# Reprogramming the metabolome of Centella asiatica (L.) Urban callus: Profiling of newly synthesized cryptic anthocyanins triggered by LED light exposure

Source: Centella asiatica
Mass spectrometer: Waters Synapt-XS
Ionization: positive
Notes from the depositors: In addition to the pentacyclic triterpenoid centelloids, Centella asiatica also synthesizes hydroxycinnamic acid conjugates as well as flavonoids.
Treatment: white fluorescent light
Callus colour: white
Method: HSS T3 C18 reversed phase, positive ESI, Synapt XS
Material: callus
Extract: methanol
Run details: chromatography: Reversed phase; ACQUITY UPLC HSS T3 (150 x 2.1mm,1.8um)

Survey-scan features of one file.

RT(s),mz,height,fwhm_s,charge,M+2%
651,341.163,2.5e2,3,-,-
651,259.223,7.2e2,2,-,-
651,891.264,2.8e2,3,1,-
652,659.260,4.0e2,1,-,-
652,559.233,3.3e2,2,-,-
652,624.282,2.7e2,3,1,-
652,277.153,2.6e2,3,-,-
652,705.190,2.5e2,3,-,-
652,481.171,5.8e2,2,1,-
652,704.177,5.4e2,3,-,-
652,704.203,3.8e2,2,-,-
652,476.213,2.7e2,2,-,-
652,559.210,2.4e2,3,-,-
652,211.113,8.2e2,2,-,-
652,629.227,2.3e2,3,1,-
653,394.153,4.2e2,2,-,-
653,564.402,2.5e2,3,-,-
653,505.661,2.4e2,3,-,-
653,409.123,3.5e2,2,-,-
653,231.068,4.2e2,3,-,-
653,465.136,3.4e2,3,-,-
653,548.667,3.3e2,3,-,-
654,421.312,3.0e2,3,-,-
654,548.654,2.6e2,2,-,-
654,784.253,2.5e2,3,-,-
654,617.189,2.5e2,2,-,-
654,505.160,3.6e2,3,-,-
654,354.314,2.8e2,7,-,-
654,784.272,2.8e2,2,1,33
654,584.689,6.0e2,5,-,-
654,358.180,4.3e2,3,1,-
654,661.248,3.3e2,1,-,-
654,661.273,3.1e2,3,1,-
654,280.120,2.8e2,8,-,-
654,585.217,2.5e2,1,-,-
655,626.290,2.4e2,2,-,-
655,747.238,2.3e2,3,-,-
655,603.170,2.3e2,3,1,-
655,656.301,2.9e2,3,-,-
655,784.289,2.6e2,3,-,-
